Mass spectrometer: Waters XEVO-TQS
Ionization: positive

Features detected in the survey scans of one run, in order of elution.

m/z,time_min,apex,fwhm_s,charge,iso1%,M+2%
159.664,1.63,4.8e6,70,-,-,-
199.741,1.63,4.7e6,57,-,-,-
139.049,1.63,4.3e6,57,-,-,-
218.755,1.63,4.0e6,60,-,-,-
226.886,1.63,3.6e6,35,-,-,-
225.989,1.63,3.5e6,25,-,-,-
361.194,1.69,5.6e6,54,-,-,-
334.051,1.69,5.3e6,60,-,-,-
162.161,1.69,5.1e6,70,-,-,-
247.116,1.69,5.1e6,32,-,-,-
198.461,1.69,5.0e6,82,-,-,-
334.435,1.69,4.8e6,47,-,-,-
218.947,1.69,3.9e6,38,-,-,-
141.545,1.69,3.7e6,22,-,-,-
360.746,1.74,5.7e6,70,-,-,-
201.854,1.74,5.3e6,63,-,-,-
246.988,1.74,5.1e6,38,-,-,-
334.499,1.74,4.6e6,44,-,-,-
122.018,1.74,4.6e6,47,-,-,-
138.857,1.74,4.5e6,44,-,-,-
226.950,1.74,4.4e6,16,-,-,-
138.921,1.74,4.1e6,22,-,-,-
360.938,1.79,5.5e6,66,-,-,-
246.860,1.79,5.4e6,25,-,-,-
246.796,1.79,5.3e6,35,-,-,-
247.052,1.79,5.0e6,28,-,-,-
361.322,1.79,4.9e6,66,-,-,-
247.180,1.79,4.8e6,38,-,-,-
368.620,1.79,4.2e6,28,-,-,-
361.386,1.85,5.4e6,66,-,-,-
201.918,1.85,4.8e6,54,-,-,-
360.810,1.85,4.7e6,66,-,-,-
124.003,1.85,4.6e6,76,-,-,-
278.869,1.85,4.1e6,25,-,-,-
140.841,1.85,3.4e6,47,-,-,-
361.130,1.90,5.5e6,70,-,-,-
217.027,1.90,5.2e6,76,-,-,-
333.987,1.90,4.7e6,60,-,-,-
216.771,1.90,4.7e6,79,-,-,-
334.307,1.90,4.7e6,66,-,-,-
138.985,1.90,4.5e6,44,-,-,-
278.997,1.90,4.1e6,38,-,-,-
123.747,1.90,4.0e6,41,-,-,-
140.969,1.90,3.8e6,25,-,-,-
334.564,1.90,3.5e6,38,-,-,-
304.732,1.95,6.3e6,63,-,-,-
227.014,1.95,5.0e6,70,-,-,-
217.155,1.95,4.8e6,57,-,-,-
359.722,1.95,4.8e6,44,-,-,-
219.011,1.95,4.7e6,16,-,-,-
200.253,1.95,4.3e6,28,-,-,-
334.179,2.00,4.7e6,66,-,-,-
162.225,2.00,3.7e6,16,-,-,-
124.195,2.06,4.5e6,95,-,-,-
139.113,2.06,4.4e6,44,-,-,-
278.805,2.06,4.0e6,44,-,-,-
279.189,2.06,3.9e6,25,-,-,-
334.115,2.11,3.8e6,41,-,-,-
268.050,2.16,3.4e6,13,-,-,-
138.921,2.16,2.8e6,25,-,-,-
136.488,2.21,6.3e6,13,-,-,-
137.064,2.21,5.6e6,16,-,-,-
137.192,2.21,5.2e6,19,-,-,-
137.000,2.21,5.1e6,13,-,-,-
136.808,2.21,5.0e6,13,-,-,-
137.256,2.21,4.5e6,16,-,-,-
137.128,2.21,4.5e6,22,-,-,-
136.744,2.21,3.9e6,13,-,-,-
137.320,2.21,3.6e6,13,-,-,-
136.680,2.21,2.6e6,19,-,-,-
536.205,2.32,2.5e6,41,-,-,-
279.061,2.32,2.3e6,28,-,-,-
596.119,2.48,2.1e6,38,-,-,-
581.781,2.48,1.7e6,32,-,-,-
782.253,2.48,1.6e6,51,-,-,-
161.584,2.48,1.2e6,25,-,-,-
595.543,2.53,4.0e6,35,-,-,-
595.927,2.53,2.4e6,38,-,-,-
796.463,2.53,1.8e6,22,-,-,-
550.287,2.58,1.8e6,25,-,-,-
162.289,2.58,1.4e6,25,-,-,-
520.394,2.64,1.4e6,19,-,-,-
672.481,2.64,1.4e6,25,-,-,-
595.991,2.69,2.5e6,44,-,-,-
581.652,2.69,1.7e6,85,-,-,-
476.227,2.69,1.6e6,38,-,-,-
540.302,2.74,1.9e6,41,-,-,-
672.289,2.85,2.1e6,13,-,-,-
596.055,2.90,3.1e6,44,-,-,-
672.353,2.90,2.2e6,25,-,-,-
581.588,2.90,2.0e6,28,-,-,-
368.108,2.90,1.7e6,19,-,-,-
581.716,2.90,1.7e6,38,-,-,-
595.863,2.95,3.1e6,104,-,-,-
581.908,2.95,2.3e6,57,-,-,-
583.893,2.95,2.2e6,22,-,-,-
578.324,2.95,1.6e6,22,-,-,-
337.124,2.95,1.1e6,25,-,-,-
535.693,3.01,5.3e6,51,-,-,-
535.373,3.01,4.9e6,63,-,-,-
535.629,3.01,4.9e6,38,-,-,-
535.181,3.01,2.7e6,35,-,-,-
555.216,3.01,2.3e6,25,-,-,-
554.192,3.01,2.0e6,35,-,-,-
539.790,3.01,1.9e6,70,-,-,-
579.092,3.01,1.9e6,19,-,-,-
555.728,3.01,1.6e6,22,-,-,-
538.318,3.06,6.1e6,22,-,-,-
535.565,3.06,5.8e6,32,-,-,-
538.446,3.06,5.7e6,25,-,-,-
538.638,3.06,5.6e6,32,-,-,-
554.832,3.06,5.6e6,16,-,-,-
535.821,3.06,5.3e6,82,-,-,-
537.101,3.06,5.3e6,19,-,-,-
535.757,3.06,5.3e6,73,-,-,-
535.885,3.06,5.2e6,32,-,-,-
538.382,3.06,5.0e6,35,-,-,-
554.640,3.06,4.9e6,25,-,-,-
538.766,3.06,4.9e6,38,-,-,-
536.013,3.06,4.8e6,73,-,-,-
124.131,3.06,4.8e6,25,-,-,-
538.702,3.06,4.7e6,19,-,-,-
554.576,3.06,4.7e6,32,-,-,-
538.958,3.06,4.6e6,16,-,-,-
538.574,3.06,4.6e6,19,-,-,-
538.830,3.06,4.5e6,22,-,-,-
539.022,3.06,4.5e6,16,-,-,-
538.510,3.06,4.4e6,28,-,-,-
554.384,3.06,4.3e6,22,-,-,-
554.768,3.06,4.2e6,22,-,-,-
535.949,3.06,4.2e6,60,-,-,-
123.811,3.06,4.1e6,22,-,-,-
538.894,3.06,4.1e6,19,-,-,-
535.437,3.06,4.0e6,85,-,-,-
124.259,3.06,3.9e6,19,-,-,-
539.086,3.06,3.8e6,13,-,-,-
554.704,3.06,3.8e6,25,-,-,-
555.024,3.06,3.7e6,25,-,-,-
535.309,3.06,3.7e6,51,-,-,-
554.896,3.06,3.5e6,38,-,-,-
123.683,3.06,3.5e6,13,-,-,-
554.448,3.06,3.4e6,41,-,-,-
124.323,3.06,2.8e6,63,-,-,-
145.067,3.06,2.7e6,22,-,-,-
555.088,3.06,2.7e6,73,-,-,-
555.152,3.06,2.7e6,44,-,-,-
539.982,3.06,2.6e6,51,-,-,-
555.408,3.06,2.4e6,32,-,-,-
278.869,3.06,2.3e6,35,-,-,-
540.110,3.06,2.3e6,44,-,-,-
123.619,3.06,2.2e6,28,-,-,-
554.256,3.06,2.2e6,70,-,-,-
536.973,3.06,2.1e6,19,-,-,-
782.445,3.06,2.1e6,32,-,-,-
536.269,3.06,2.1e6,25,-,-,-
536.333,3.06,2.0e6,25,-,-,-
523.723,3.06,1.9e6,19,-,-,-
140.393,3.06,1.9e6,16,-,-,-
539.726,3.06,1.8e6,41,-,-,-
578.516,3.06,1.7e6,60,-,-,-
163.441,3.06,1.7e6,28,-,-,-
579.476,3.06,1.7e6,28,-,-,-
536.717,3.06,1.7e6,51,-,-,-
539.854,3.06,1.6e6,32,-,-,-
167.154,3.06,1.5e6,19,-,-,-
578.964,3.06,1.4e6,38,-,-,-
578.580,3.06,1.3e6,38,-,-,-
536.909,3.06,1.2e6,57,-,-,-
554.512,3.11,4.3e6,44,-,-,-
554.320,3.11,4.0e6,57,-,-,-
554.960,3.11,3.8e6,22,-,-,-
166.258,3.11,3.5e6,16,-,-,-
539.150,3.11,2.9e6,25,-,-,-
539.278,3.11,2.9e6,28,-,-,-
539.534,3.11,2.2e6,35,-,-,-
279.125,3.11,2.1e6,89,-,-,-
333.859,3.11,2.0e6,35,-,-,-
536.589,3.11,2.0e6,32,-,-,-
535.117,3.11,1.7e6,19,-,-,-
536.525,3.11,1.6e6,38,-,-,-
334.051,3.11,1.6e6,60,-,-,-
200.061,3.11,1.5e6,22,-,-,-
539.918,3.11,1.4e6,22,-,-,-
536.653,3.11,1.4e6,28,-,-,-
166.834,3.11,1.3e6,25,-,-,-
199.741,3.11,1.3e6,38,-,-,-
145.003,3.16,2.5e6,63,-,-,-
178.870,3.22,5.0e6,9,-,-,-
178.614,3.22,4.2e6,9,-,-,-
162.161,3.22,2.0e6,92,-,-,-
595.799,3.27,3.0e6,44,-,-,-
145.259,3.27,2.7e6,32,-,-,-
581.460,3.27,2.0e6,63,-,-,-
278.997,3.27,1.7e6,32,-,-,-
334.115,3.27,1.1e6,25,-,-,-
595.735,3.32,3.2e6,76,-,-,-
581.716,3.32,2.4e6,32,-,-,-
334.307,3.32,1.7e6,22,-,-,-
596.695,3.32,1.5e6,32,-,-,-
361.514,3.32,1.4e6,25,-,-,-
344.934,3.37,6.2e6,25,-,-,-
344.806,3.37,5.7e6,16,-,-,-
345.190,3.37,5.6e6,19,-,-,-
344.870,3.37,5.6e6,13,-,-,-
118.497,3.37,5.4e6,22,-,-,-
345.062,3.37,5.0e6,19,-,-,-
118.945,3.37,2.9e6,13,-,-,-
119.265,3.37,2.7e6,32,-,-,-
118.881,3.37,2.4e6,47,-,-,-
119.329,3.37,2.0e6,38,-,-,-
119.009,3.37,1.7e6,41,-,-,-
721.447,3.48,9.5e5,22,-,-,-
205.183,3.53,1.6e6,41,-,-,-
144.619,3.53,1.4e6,28,-,-,-
671.969,3.53,1.1e6,28,-,-,-
581.973,3.59,1.6e6,35,-,-,-
140.265,3.64,4.7e6,19,-,-,-
595.286,3.64,2.9e6,16,-,-,-
595.607,3.64,2.7e6,22,-,-,-
199.677,3.64,1.5e6,13,-,-,-
204.799,3.64,1.4e6,22,-,-,-
199.933,3.64,1.4e6,32,-,-,-
179.382,3.64,1.1e6,63,-,-,-
139.561,3.69,4.0e6,19,-,-,-
595.927,3.69,3.7e6,19,-,-,-
595.351,3.69,3.0e6,13,-,-,-
595.991,3.69,2.9e6,19,-,-,-
581.781,3.69,2.9e6,47,-,-,-
595.415,3.69,2.8e6,19,-,-,-
596.119,3.69,2.2e6,19,-,-,-
596.311,3.69,2.0e6,41,-,-,-
157.935,3.69,1.9e6,19,-,-,-
581.332,3.69,1.9e6,32,-,-,-
164.337,3.69,1.7e6,13,-,-,-
200.253,3.69,1.4e6,16,-,-,-
672.289,3.69,1.0e6,44,-,-,-
596.631,3.69,9.4e5,19,-,-,-
595.478,3.74,3.8e6,25,-,-,-
595.671,3.74,3.4e6,92,-,-,-
361.386,3.74,2.1e6,41,-,-,-
581.524,3.74,2.1e6,13,-,-,-
200.189,3.74,2.0e6,19,-,-,-
199.869,3.74,2.0e6,35,-,-,-
581.396,3.74,1.9e6,85,-,-,-
360.810,3.74,1.9e6,44,-,-,-
157.615,3.74,1.8e6,28,-,-,-
199.741,3.74,1.7e6,19,-,-,-
157.999,3.74,1.7e6,22,-,-,-
581.844,3.74,1.7e6,57,-,-,-
596.183,3.74,1.6e6,35,-,-,-
554.192,3.74,1.3e6,16,-,-,-
162.225,3.74,1.3e6,82,-,-,-
581.268,3.74,1.3e6,47,-,-,-
520.715,3.74,1.2e6,25,-,-,-
206.911,3.74,1.2e6,22,-,-,-
181.943,3.74,1.0e6,13,-,-,-
582.037,3.80,1.7e6,35,-,-,-
204.735,3.80,1.4e6,25,-,-,-
178.550,3.80,1.3e6,60,-,-,-
161.841,3.85,2.2e6,57,-,-,-
162.289,3.85,1.7e6,41,-,-,-
161.713,3.85,1.7e6,57,-,-,-
304.924,3.90,1.7e6,76,-,-,-
672.225,3.95,1.6e6,32,-,-,-
333.795,3.95,1.5e6,73,-,-,-
178.678,4.01,3.3e6,28,-,-,-
179.254,4.01,3.2e6,51,-,-,-
161.649,4.01,2.6e6,38,-,-,-
144.811,4.01,1.9e6,57,-,-,-
161.969,4.01,1.8e6,85,-,-,-
161.905,4.01,1.7e6,104,-,-,-
161.777,4.01,1.6e6,63,-,-,-
279.253,4.01,1.4e6,57,-,-,-
334.051,4.01,1.3e6,28,-,-,-
178.806,4.06,3.1e6,47,-,-,-
305.500,4.06,1.8e6,47,-,-,-
162.097,4.06,1.8e6,60,-,-,-
354.408,4.06,1.1e6,22,-,-,-
563.986,4.11,1.0e6,41,-,-,-
564.050,4.11,9.5e5,22,-,-,-
361.450,4.17,1.8e6,95,-,-,-
334.115,4.17,1.2e6,25,-,-,-
163.761,4.22,1.2e6,16,-,-,-
334.243,4.22,1.1e6,28,-,-,-
520.010,4.27,1.0e6,32,-,-,-
132.006,4.32,1.4e6,22,-,-,-
795.951,4.32,1.3e6,22,-,-,-
796.335,4.38,1.4e6,101,-,-,-
782.381,4.38,1.4e6,28,-,-,-
782.573,4.38,1.1e6,22,-,-,-
278.933,4.38,8.0e5,28,-,-,-
756.331,4.38,7.8e5,35,-,-,-
180.599,4.43,1.5e6,32,-,-,-
782.317,4.43,1.3e6,28,-,-,-
796.463,4.43,1.3e6,44,-,-,-
784.365,4.43,9.1e5,28,-,-,-
783.149,4.43,7.6e5,28,-,-,-
361.514,4.48,1.6e6,92,-,-,-
796.079,4.48,1.3e6,70,-,-,-
124.387,4.48,1.1e6,32,-,-,-
797.743,4.48,1.0e6,41,-,-,-
782.637,4.48,9.0e5,25,-,-,-
144.747,4.53,1.7e6,19,-,-,-
797.423,4.53,1.6e6,25,-,-,-
797.295,4.53,1.5e6,122,-,-,-
118.497,4.53,1.5e6,113,-,-,-
145.195,4.53,1.3e6,25,-,-,-
782.125,4.53,1.2e6,22,-,-,-
796.847,4.53,1.0e6,57,-,-,-
798.319,4.53,8.9e5,92,-,-,-
358.633,4.53,6.6e5,25,-,-,-
796.655,4.59,9.3e5,28,-,-,-
823.729,4.64,1.7e6,32,-,-,-
123.875,4.64,1.6e6,60,-,-,-
796.143,4.64,1.2e6,79,-,-,-
144.875,4.64,1.1e6,22,-,-,-
123.683,4.69,1.7e6,51,-,-,-
520.202,4.69,9.6e5,41,-,-,-
334.435,4.69,9.4e5,32,-,-,-
371.052,4.69,8.3e5,22,-,-,-
824.049,4.69,8.2e5,41,-,-,-
796.399,4.75,2.4e6,28,-,-,-
119.201,4.75,1.3e6,22,-,-,-
798.639,4.75,1.1e6,22,-,-,-
798.383,4.75,8.7e5,22,-,-,-
359.722,4.85,1.4e6,76,-,-,-
795.375,4.85,1.2e6,60,-,-,-
334.115,4.85,1.2e6,22,-,-,-
796.975,4.90,1.8e6,16,-,-,-
823.281,4.90,1.4e6,44,-,-,-
361.578,4.90,1.3e6,51,-,-,-
564.242,4.90,1.3e6,54,-,-,-
756.139,4.90,1.2e6,35,-,-,-
333.987,4.90,1.0e6,41,-,-,-
162.289,4.90,9.0e5,51,-,-,-
798.063,4.90,7.5e5,22,-,-,-
394.930,4.96,1.2e6,25,-,-,-
796.591,4.96,1.0e6,44,-,-,-
784.302,4.96,9.6e5,25,-,-,-
161.649,4.96,8.9e5,19,-,-,-
139.561,4.96,8.1e5,35,-,-,-
161.584,4.96,7.4e5,25,-,-,-
797.551,5.01,1.9e6,76,-,-,-
823.601,5.01,1.3e6,51,-,-,-
823.537,5.01,1.3e6,66,-,-,-
822.897,5.01,9.0e5,19,-,-,-
145.131,5.01,8.4e5,35,-,-,-
796.207,5.06,1.6e6,47,-,-,-
305.308,5.06,1.1e6,41,-,-,-
564.498,5.06,9.9e5,47,-,-,-
564.306,5.06,7.8e5,22,-,-,-
824.433,5.11,1.7e6,13,-,-,-
823.345,5.11,1.5e6,22,-,-,-
796.015,5.11,1.3e6,32,-,-,-
139.945,5.11,1.1e6,25,-,-,-
720.871,5.11,1.0e6,28,-,-,-
161.520,5.11,8.4e5,19,-,-,-
139.625,5.11,7.8e5,54,-,-,-
796.719,5.17,1.9e6,16,-,-,-
796.271,5.17,1.7e6,111,-,-,-
796.911,5.17,1.2e6,51,-,-,-
782.253,5.17,9.0e5,44,-,-,-
395.378,5.17,8.6e5,41,-,-,-
797.039,5.22,1.7e6,132,-,-,-
797.231,5.22,1.4e6,135,-,-,-
811.248,5.22,1.2e6,35,-,-,-
797.935,5.22,1.0e6,54,-,-,-
563.794,5.22,9.4e5,16,-,-,-
520.267,5.22,7.9e5,32,-,-,-
305.244,5.27,1.4e6,60,-,-,-
563.986,5.27,1.1e6,28,-,-,-
721.319,5.27,9.9e5,25,-,-,-
769.068,5.27,8.6e5,13,-,-,-
564.562,5.33,1.5e6,22,-,-,-
144.747,5.33,1.1e6,38,-,-,-
769.324,5.33,9.8e5,22,-,-,-
695.332,5.33,8.1e5,25,-,-,-
797.103,5.38,1.7e6,22,-,-,-
822.961,5.38,1.3e6,28,-,-,-
304.796,5.38,9.3e5,25,-,-,-
823.409,5.43,1.3e6,44,-,-,-
161.713,5.43,1.3e6,84,-,-,-
520.075,5.43,1.2e6,28,-,-,-
278.933,5.43,6.1e5,32,-,-,-
304.860,5.48,1.3e6,22,-,-,-
672.289,5.48,1.1e6,28,-,-,-
825.457,5.48,8.3e5,19,-,-,-
349.095,5.54,4.1e6,28,-,-,-
369.836,5.54,2.1e6,32,-,-,-
370.284,5.54,1.8e6,25,-,-,-
144.939,5.54,1.4e6,51,-,-,-
178.806,5.54,1.1e6,56,-,-,-
371.244,5.54,1.1e6,32,-,-,-
358.825,5.54,1.0e6,34,-,-,-
796.079,5.54,1.0e6,22,-,-,-
139.881,5.54,1.0e6,28,-,-,-
179.318,5.54,8.2e5,28,-,-,-
140.009,5.54,6.8e5,47,-,-,-
348.519,5.59,6.3e6,13,-,-,-
348.647,5.59,3.8e6,16,-,-,-
